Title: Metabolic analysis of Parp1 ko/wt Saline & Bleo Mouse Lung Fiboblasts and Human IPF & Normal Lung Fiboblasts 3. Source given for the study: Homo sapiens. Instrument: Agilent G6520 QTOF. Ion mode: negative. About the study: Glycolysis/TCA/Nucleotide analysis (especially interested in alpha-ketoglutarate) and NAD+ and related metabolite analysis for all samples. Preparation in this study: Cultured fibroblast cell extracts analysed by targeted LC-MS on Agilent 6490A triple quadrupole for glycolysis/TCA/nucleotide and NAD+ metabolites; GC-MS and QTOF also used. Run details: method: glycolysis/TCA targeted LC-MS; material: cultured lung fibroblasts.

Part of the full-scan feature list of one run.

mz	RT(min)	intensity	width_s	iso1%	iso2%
209.065	16.36	4.7e2	15	-	-
292.893	16.37	9.3e2	10	-	-
248.042	16.37	5.7e2	32	-	-
257.922	16.37	5.2e2	16	-	-
171.101	16.37	4.5e2	34	-	-
199.167	16.39	4.6e2	10	-	-
159.845	16.44	6.8e2	15	-	-
332.914	16.44	6.2e2	26	-	-
488.959	16.44	5.5e2	12	-	-
263.052	16.44	5.4e2	16	-	-
489.281	16.44	5.2e2	8	-	-
241.215	16.46	8.3e2	32	-	-
313.908	16.46	6.8e2	15	-	-
255.820	16.46	6.4e2	29	-	-
268.900	16.46	4.9e2	20	-	-
250.982	16.46	4.6e2	8	-	-
257.926	16.47	6.9e2	10	-	-
314.026	16.47	5.2e2	13	-	-
257.819	16.49	4.8e2	20	-	-
272.884	16.51	9.7e2	7	-	-
310.898	16.51	7.8e2	8	-	-
176.042	16.51	7.7e2	8	-	-
396.863	16.51	5.6e2	21	-	-
503.276	16.51	5.0e2	13	-	-
339.026	16.51	4.8e2	9	-	-
136.891	16.52	5.8e2	30	-	-
581.959	16.52	5.5e2	12	-	-
311.168	16.56	5.3e2	19	-	-
487.281	16.57	8.3e2	10	-	-
199.170	16.57	5.9e2	6	-	-
260.917	16.57	5.2e2	14	-	-
281.247	16.59	9.5e2	19	-	-
285.100	16.59	7.7e2	19	-	-
438.961	16.59	5.0e2	11	-	-
994.028	16.59	4.7e2	43	-	-
438.965	16.61	6.2e2	16	-	-
1034.994	16.61	5.0e2	22	-	-
313.907	16.61	4.7e2	21	-	-
177.036	16.61	4.6e2	18	-	-
116.970	16.62	6.8e2	11	-	-
325.017	16.62	6.0e2	21	-	-
299.004	16.62	5.6e2	13	-	-
330.923	16.64	9.2e2	9	-	-
193.097	16.64	5.0e2	12	-	-
366.879	16.66	4.8e2	7	-	-
606.999	16.66	4.5e2	6	-	-
136.934	16.67	7.5e2	11	-	-
160.840	16.69	5.4e2	44	-	-
121.030	16.72	7.3e2	58	-	-
208.071	16.72	6.0e2	28	-	-
196.904	16.72	5.8e2	22	-	-
155.945	16.76	4.8e2	27	-	-
269.244	16.76	4.7e2	19	-	-
305.023	16.77	6.5e2	38	-	-
212.926	16.77	6.0e2	6	-	-
227.199	16.77	5.9e2	20	-	-
366.888	16.77	5.4e2	6	-	-
271.160	16.77	4.5e2	9	-	-
581.956	16.79	9.9e2	21	-	-
728.997	16.79	5.3e2	44	-	-
259.019	16.79	4.6e2	12	-	-
173.959	16.80	9.4e2	12	-	-
253.216	16.80	7.6e2	12	-	-
223.019	16.80	6.7e2	17	-	-
136.888	16.80	5.9e2	7	-	-
396.863	16.82	6.3e2	12	-	-
1080.005	16.82	5.5e2	13	-	-
325.011	16.84	7.2e2	28	-	-
259.919	16.84	5.1e2	26	-	-
337.896	16.84	4.9e2	21	-	-
136.937	16.85	8.2e2	13	-	-
299.006	16.87	7.2e2	16	-	-
350.857	16.89	4.7e2	12	-	-
329.027	16.90	7.3e2	8	-	-
129.094	16.90	4.8e2	9	-	-
909.057	16.90	4.5e2	20	-	-
289.908	16.90	4.5e2	46	-	-
257.820	16.92	4.6e2	10	-	-
856.986	16.94	8.5e2	11	-	-
192.958	16.94	7.2e2	17	-	-
281.251	16.94	6.9e2	5	-	-
332.912	16.94	6.6e2	27	-	-
196.901	16.95	5.1e2	10	-	-
212.930	16.95	5.1e2	28	-	-
337.900	16.95	4.8e2	25	-	-
331.916	16.97	4.7e2	27	-	-
272.880	16.99	8.3e2	10	-	-
435.078	16.99	5.0e2	25	-	-
272.884	17.00	9.6e2	33	-	-
982.517	17.00	4.7e2	16	-	-
241.216	17.02	1.0e3	19	-	-
116.072	17.02	5.2e2	28	-	-
208.071	17.04	6.5e2	16	-	-
211.932	17.04	5.7e2	25	-	-
259.021	17.04	5.6e2	9	-	-
187.096	17.07	9.7e2	18	-	-
281.246	17.07	9.3e2	23	-	-
227.202	17.09	8.0e2	51	-	-
121.032	17.09	7.0e2	11	-	-
196.904	17.09	6.3e2	18	-	-
255.822	17.09	6.0e2	27	-	-
161.842	17.09	5.7e2	24	-	-
173.080	17.09	5.5e2	8	-	-
156.945	17.09	4.7e2	7	-	-
292.890	17.10	9.6e2	25	-	-
257.922	17.12	6.8e2	36	-	-
177.036	17.14	5.7e2	25	-	-
310.902	17.14	5.3e2	15	-	-
1007.999	17.14	4.5e2	21	-	-
311.909	17.15	7.7e2	19	-	-
235.178	17.15	6.4e2	17	-	-
257.818	17.15	5.2e2	18	-	-
160.839	17.15	4.6e2	9	-	-
310.898	17.17	7.1e2	11	-	-
171.098	17.17	5.9e2	10	-	-
335.901	17.17	5.5e2	8	-	-
260.916	17.17	5.4e2	6	-	-
133.012	17.19	9.8e2	19	-	-
982.385	17.19	7.1e2	7	-	-
171.140	17.19	6.6e2	6	-	-
248.040	17.19	5.8e2	29	-	-
129.090	17.19	5.2e2	44	-	-
969.006	17.19	4.8e2	26	-	-
238.979	17.20	5.0e2	19	-	-
130.087	17.22	6.9e2	16	-	-
270.935	17.22	5.0e2	8	-	-
272.878	17.24	8.8e2	5	-	-
253.219	17.24	7.7e2	7	-	-
152.935	17.25	6.3e2	9	-	-
171.101	17.25	6.3e2	6	-	-
138.971	17.29	9.6e2	16	-	-
115.076	17.29	8.8e2	42	-	-
176.044	17.29	8.1e2	39	-	-
299.003	17.30	7.7e2	30	-	-
314.911	17.30	5.4e2	5	-	-
284.266	17.32	1.0e3	57	-	-
74.023	17.32	5.9e2	6	-	-
255.822	17.34	4.4e2	10	-	-
138.976	17.35	8.2e2	9	-	-
325.007	17.35	5.7e2	13	-	-
332.906	17.37	5.9e2	4	-	-
192.955	17.37	5.2e2	16	-	-
229.015	17.37	5.2e2	7	-	-
311.168	17.37	4.4e2	8	-	-
193.051	17.38	7.5e2	18	-	-
435.087	17.38	6.1e2	13	-	-
314.906	17.38	5.5e2	13	-	-
174.990	17.38	5.5e2	14	-	-
909.057	17.38	5.0e2	35	-	-
426.879	17.40	5.6e2	12	-	-
223.021	17.40	5.5e2	27	-	-
193.053	17.42	8.9e2	58	-	-
882.021	17.42	6.0e2	60	-	-
253.218	17.42	5.7e2	7	-	-
129.090	17.42	5.6e2	39	-	-
693.969	17.42	5.3e2	67	-	-
306.999	17.43	7.2e2	7	-	-
270.936	17.45	6.9e2	27	-	-
281.250	17.47	7.7e2	17	-	-
197.958	17.47	4.7e2	10	-	-
155.947	17.47	4.5e2	20	-	-
298.999	17.48	6.8e2	7	-	-
269.247	17.48	5.5e2	8	-	-
984.982	17.48	4.6e2	8	-	-
488.278	17.48	4.6e2	7	-	-
192.960	17.50	6.2e2	16	-	-
433.294	17.50	5.7e2	55	-	-
313.906	17.50	4.7e2	16	-	-
435.080	17.50	4.4e2	34	-	-
489.282	17.52	6.1e2	31	-	-
982.550	17.52	5.8e2	10	-	-
444.899	17.52	5.5e2	8	-	-
365.922	17.53	5.6e2	8	-	-
332.910	17.53	5.3e2	6	-	-
255.819	17.53	4.4e2	15	-	-
227.198	17.55	5.6e2	11	-	-
335.900	17.55	4.4e2	4	-	-
325.012	17.58	4.7e2	10	-	-
1008.000	17.60	6.9e2	8	-	-
728.993	17.60	6.2e2	20	-	-
311.165	17.60	5.4e2	17	-	-
380.903	17.62	5.7e2	7	-	-
208.073	17.63	6.2e2	5	-	-
958.327	17.63	4.5e2	12	-	-
142.018	17.65	5.5e2	25	-	-
337.904	17.65	5.3e2	9	-	-
346.055	17.65	5.1e2	7	-	-
156.948	17.65	4.6e2	15	-	-
241.216	17.67	9.4e2	44	-	-
335.904	17.67	6.0e2	6	-	-
882.015	17.67	5.0e2	14	-	-
209.064	17.67	4.6e2	20	-	-
470.254	17.68	4.6e2	41	-	-
314.905	17.70	8.3e2	21	-	-
155.945	17.70	5.9e2	17	-	-
253.214	17.70	4.6e2	13	-	-
489.282	17.72	7.1e2	8	-	-
1080.009	17.73	8.0e2	92	-	-
259.921	17.73	6.8e2	29	-	-
269.247	17.73	4.5e2	8	-	-
